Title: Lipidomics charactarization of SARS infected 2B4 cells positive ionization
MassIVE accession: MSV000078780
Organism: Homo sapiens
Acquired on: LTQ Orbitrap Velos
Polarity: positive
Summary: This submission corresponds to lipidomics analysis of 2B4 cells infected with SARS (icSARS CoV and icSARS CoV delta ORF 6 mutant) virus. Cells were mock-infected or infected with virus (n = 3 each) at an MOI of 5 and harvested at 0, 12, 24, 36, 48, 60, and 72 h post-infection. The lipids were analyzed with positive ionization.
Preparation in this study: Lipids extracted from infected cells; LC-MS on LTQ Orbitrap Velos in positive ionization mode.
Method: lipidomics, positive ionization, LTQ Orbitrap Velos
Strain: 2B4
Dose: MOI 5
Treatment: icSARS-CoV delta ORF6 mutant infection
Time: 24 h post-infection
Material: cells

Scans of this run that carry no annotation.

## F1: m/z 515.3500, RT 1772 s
457.350|134 458.316|1000 459.255|896 459.956|40

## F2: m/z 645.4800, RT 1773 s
132.054|584 133.038|234 183.986|256 287.300|90
341.300|208 359.290|96 360.367|154 377.006|86
436.432|86 475.374|130 503.387|133 586.488|82
589.324|431 609.487|140 610.522|108 627.419|1000
628.441|483 636.788|207

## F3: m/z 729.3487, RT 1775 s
275.208|47 279.201|76 293.224|139 337.248|39
339.947|1000 496.080|34 510.135|47 524.147|58
538.193|55 552.186|41 566.206|63 636.376|86
650.304|152 678.375|110 694.421|62 711.435|55
712.396|34

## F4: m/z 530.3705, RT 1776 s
139.072|62 149.095|76 151.071|46 191.142|78
206.165|44 209.200|45 210.184|328 221.149|49
269.128|64 300.907|62 324.182|32 325.188|64
417.216|151 418.219|313 473.276|346 474.281|1000
512.478|243 513.464|34

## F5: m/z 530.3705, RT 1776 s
191.081|60 206.108|153 210.118|60 324.150|49
325.151|102 389.235|93 460.320|60 473.277|388
474.285|1000 475.246|56 512.459|239 513.451|114

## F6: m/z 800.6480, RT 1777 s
183.993|508 392.259|37 409.267|32 463.278|33
464.417|71 482.334|53 580.359|172 601.567|48
606.615|45 615.557|205 620.408|39 628.539|50
659.524|37 764.549|91 766.588|56 782.559|1000
783.534|58

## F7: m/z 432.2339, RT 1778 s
98.983|225 171.052|32 200.788|32 204.068|31
204.925|33 311.292|349 312.295|1000 313.298|240
320.152|42 324.193|30 376.207|57 377.185|222
397.306|45 424.451|33

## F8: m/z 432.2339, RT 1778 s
299.231|39 311.250|312 312.272|1000 313.273|171
320.925|73 322.881|55 344.002|47 363.158|57
375.186|99 376.198|175 377.153|145 397.292|63
413.350|88 414.299|190 415.224|568

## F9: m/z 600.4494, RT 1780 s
242.238|70 265.085|40 269.329|65 271.335|41
311.383|55 313.251|1000 314.258|887 316.336|52
340.337|49 342.349|48 343.295|66 344.293|52
513.418|298 544.456|183 565.458|72 582.348|356
583.508|224 591.687|48

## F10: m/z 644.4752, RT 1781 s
132.068|1000 191.135|53 285.263|107 303.267|61
341.240|217 342.386|65 355.271|171 356.388|125
359.316|194 360.233|84 585.445|66 588.615|62
589.495|55 608.710|68 609.493|88 625.614|60
626.500|347 627.451|356

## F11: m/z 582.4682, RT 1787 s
298.281|201 299.279|21 311.165|10 316.285|172
317.245|11 342.323|13 354.350|15 372.289|320
373.288|204 456.333|19 526.261|39 527.318|15
564.473|221 565.459|36 582.473|1000

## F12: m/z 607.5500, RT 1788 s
247.198|159 248.212|145 265.225|707 266.213|845
267.235|472 268.229|338 298.281|1000 321.259|117
322.250|173 323.238|110 341.301|95 342.307|145
343.318|95 532.537|162 533.543|145 551.375|652
589.505|259 590.488|303

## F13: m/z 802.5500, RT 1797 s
184.019|238 203.114|67 219.121|1000 220.114|486
603.573|588 617.569|318 728.673|35 729.482|112
783.789|56 784.652|625 785.532|483

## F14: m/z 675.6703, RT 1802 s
163.110|146 166.915|37 184.072|1000 185.076|86
189.792|43 232.119|35 255.999|40 386.907|42
579.247|42 615.623|53

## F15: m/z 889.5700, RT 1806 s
283.060|165 283.964|56 285.060|42 341.391|33
505.282|270 606.596|36 607.702|105 627.600|105
628.711|154 629.585|1000 647.663|39 704.709|34
833.529|45 845.515|46 860.674|49 871.542|273
872.505|76

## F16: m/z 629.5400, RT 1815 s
203.091|30 267.263|49 271.171|92 289.197|62
341.262|1000 342.261|389 343.265|202 345.229|227
555.542|33 573.431|33 611.496|37

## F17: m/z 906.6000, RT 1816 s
283.101|92 429.151|85 578.506|78 582.192|79
624.644|112 626.660|80 646.547|666 650.416|75
707.637|79 777.725|87 819.554|105 836.552|109
863.684|111 870.793|220 874.597|110 877.673|271
888.690|1000 889.714|274

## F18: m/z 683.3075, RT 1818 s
309.319|43 399.442|46 503.659|33 548.397|51
549.443|255 571.314|31 624.456|241 627.408|220
653.568|35 655.691|31 665.385|348 666.317|1000

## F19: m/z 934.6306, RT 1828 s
471.281|51 637.439|65 652.513|77 673.688|110
674.575|682 692.589|96 693.365|228 731.462|234
749.473|1000 787.512|117 804.615|67 805.617|208
843.643|98 861.652|62 878.685|63 899.780|118
916.653|206 917.543|49

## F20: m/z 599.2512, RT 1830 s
225.138|293 313.227|264 339.958|158 543.397|31
580.822|36 582.148|1000

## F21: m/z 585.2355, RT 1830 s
211.141|245 339.965|145 529.362|49 566.488|68
567.582|176 568.214|1000

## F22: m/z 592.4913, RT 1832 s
265.171|36 298.265|1000 321.178|182 574.503|403
575.425|62

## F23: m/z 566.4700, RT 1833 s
209.152|7 265.141|7 266.145|7 270.277|48
271.281|52 272.283|14 295.188|45 298.308|221
316.319|49 338.230|11 356.241|30 439.325|14
440.333|20 509.398|10 510.405|8 548.464|149
566.473|1000

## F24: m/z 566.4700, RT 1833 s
270.235|80 271.230|93 272.224|62 295.157|111
298.274|698 316.280|136 356.219|55 440.344|44
510.371|93 528.359|100 530.336|125 548.474|1000
549.468|94

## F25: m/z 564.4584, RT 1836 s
265.091|102 270.228|1000 316.279|43 508.395|450
528.317|148 546.435|243

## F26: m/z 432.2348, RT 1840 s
311.255|319 312.254|1000 313.239|190 320.877|44
322.858|32 376.180|34 413.491|37 414.310|82
415.222|215

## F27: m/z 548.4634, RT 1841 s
210.074|76 211.129|36 219.134|217 254.257|36
270.253|1000 305.170|143 394.387|148 442.271|44
492.345|155 530.422|569 531.446|139

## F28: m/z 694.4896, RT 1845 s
183.977|183 301.312|39 319.238|110 337.313|286
355.300|47 514.603|51 607.388|1000 637.540|55
638.413|234 676.476|181 677.469|77

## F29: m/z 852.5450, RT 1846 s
183.991|1000 524.234|42 551.548|36 552.538|43
568.240|52 577.596|41 578.532|52 579.608|45
653.561|926 667.590|190 751.582|30 816.682|47
833.624|72 834.626|504 835.597|35

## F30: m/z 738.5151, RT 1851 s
132.137|505 184.072|1000 185.075|106 186.076|59

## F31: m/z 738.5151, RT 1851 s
183.998|681 184.961|163 263.255|72 264.253|68
265.288|66 364.239|266 375.203|774 378.309|106
475.436|61 553.546|57 579.398|62 597.512|473
603.551|96 640.651|84 678.494|58 682.308|167
720.500|1000 721.495|299

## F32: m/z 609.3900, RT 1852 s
237.110|41 281.136|44 298.308|1000 299.311|299
337.198|77 496.265|49 497.269|110 553.332|53
590.473|76 591.476|49

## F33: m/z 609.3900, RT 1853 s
298.271|195 299.256|62 496.269|37 497.279|81
552.362|266 553.310|1000 553.954|53 590.477|46
591.465|49

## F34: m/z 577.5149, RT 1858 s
123.076|14 135.040|24 137.053|21 149.093|21
151.068|18 165.121|20 221.172|14 237.165|39
239.173|145 247.185|66 265.210|298 267.296|17
321.232|98 341.307|19 503.504|62 521.406|30
559.419|46 577.519|1000

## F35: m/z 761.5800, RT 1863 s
183.995|1000 184.985|175 507.456|31 576.529|57
606.632|33 607.563|224 743.572|157 744.502|42
761.571|80

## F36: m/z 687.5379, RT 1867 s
184.059|1000 669.570|192

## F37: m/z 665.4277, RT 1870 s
443.283|46 499.373|38 553.329|39 591.416|111
609.399|524 647.461|1000 648.102|56

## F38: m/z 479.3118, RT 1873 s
226.251|89 235.168|31 267.172|32 349.178|43
367.106|498 367.187|1000 419.252|35 423.169|529
423.253|98 479.312|925

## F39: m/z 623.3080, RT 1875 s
267.210|526 321.965|248 511.256|61 567.302|596
567.908|31 606.229|1000

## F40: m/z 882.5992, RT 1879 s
184.027|125 282.954|229 287.024|132 600.529|208
621.541|110 622.469|1000 623.558|231 683.558|210
697.700|72 724.562|93 747.590|66 781.504|73
795.536|373 798.841|66 823.625|86 864.475|696
865.241|205 866.126|70

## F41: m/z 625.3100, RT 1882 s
267.184|352 268.219|109 269.208|159 321.957|67
322.978|53 323.946|152 339.234|313 341.255|142
568.322|139 569.328|244 607.248|169 608.257|1000

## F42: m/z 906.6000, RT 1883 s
283.040|220 286.205|59 568.492|88 606.698|72
645.539|172 646.584|1000 649.562|52 665.407|106
666.697|60 707.684|56 710.547|100 818.701|51
819.585|173 820.765|79 846.467|107 850.560|56
888.619|559 889.570|509

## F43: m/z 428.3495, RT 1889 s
123.141|51 185.126|46 243.063|126 270.237|122
288.267|842 298.990|779 309.254|102 311.289|850
316.307|100 318.853|150 341.003|252 354.052|184
355.096|1000 372.274|151 373.147|46 392.365|52
410.360|427 411.290|508

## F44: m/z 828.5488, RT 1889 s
184.023|519 627.535|54 628.597|82 629.590|1000
643.601|276 810.644|202

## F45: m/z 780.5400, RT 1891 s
183.989|1000 184.986|230 185.956|92 420.274|42
509.395|50 537.484|92 593.441|95 595.547|46
621.373|112 622.506|100 639.514|153 650.522|62
666.349|46 734.529|40 745.546|37 750.622|34
762.646|252 763.529|71

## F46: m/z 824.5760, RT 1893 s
183.996|191 551.528|169 611.565|83 625.534|282
639.558|419 683.588|39 765.566|35 806.597|1000
807.621|65

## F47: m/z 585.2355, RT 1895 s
211.112|207 340.026|145 341.305|75 473.274|58
529.329|682 566.811|54 568.126|1000

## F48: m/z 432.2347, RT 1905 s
98.983|39 311.292|272 312.295|1000 313.299|234

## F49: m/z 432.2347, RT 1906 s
311.268|266 312.260|1000 313.239|176 414.321|34
415.289|93

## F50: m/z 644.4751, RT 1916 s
132.036|190 285.169|141 341.258|303 342.319|93
359.211|290 360.360|100 427.254|102 557.455|92
588.397|330 589.436|198 598.517|111 608.544|121
609.506|256 614.544|111 625.576|194 626.506|866
627.456|1000 635.703|123

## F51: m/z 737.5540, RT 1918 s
183.990|457 184.960|66 227.174|30 263.195|74
380.272|30 475.364|39 552.544|32 595.510|96
596.491|1000 639.565|32 681.529|46 719.583|178
720.458|92

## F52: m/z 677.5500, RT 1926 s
184.031|1000 185.009|333 186.012|114 617.541|55
621.463|73 659.629|188 660.465|118

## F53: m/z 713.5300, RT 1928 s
184.024|1000 185.033|185 654.470|47 657.383|46
695.589|71 696.392|128

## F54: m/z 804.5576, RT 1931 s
184.014|217 605.558|1000 606.284|35 619.583|131
786.615|40

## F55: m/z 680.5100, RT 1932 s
184.072|1000 185.076|273 186.076|127

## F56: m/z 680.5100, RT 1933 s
184.002|1000 185.000|312 186.001|122 624.396|97
662.464|31

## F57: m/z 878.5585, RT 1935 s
184.006|1000 536.546|101 550.292|55 568.331|57
860.620|438

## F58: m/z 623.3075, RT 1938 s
95.085|71 109.100|37 184.072|63 322.012|37
399.132|189 455.195|623 511.257|1000 567.319|103

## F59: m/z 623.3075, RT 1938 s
267.202|140 321.989|81 511.242|90 567.322|1000
568.037|36 606.155|304

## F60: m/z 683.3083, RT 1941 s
309.304|107 503.482|60 627.240|118 665.329|133
666.268|1000
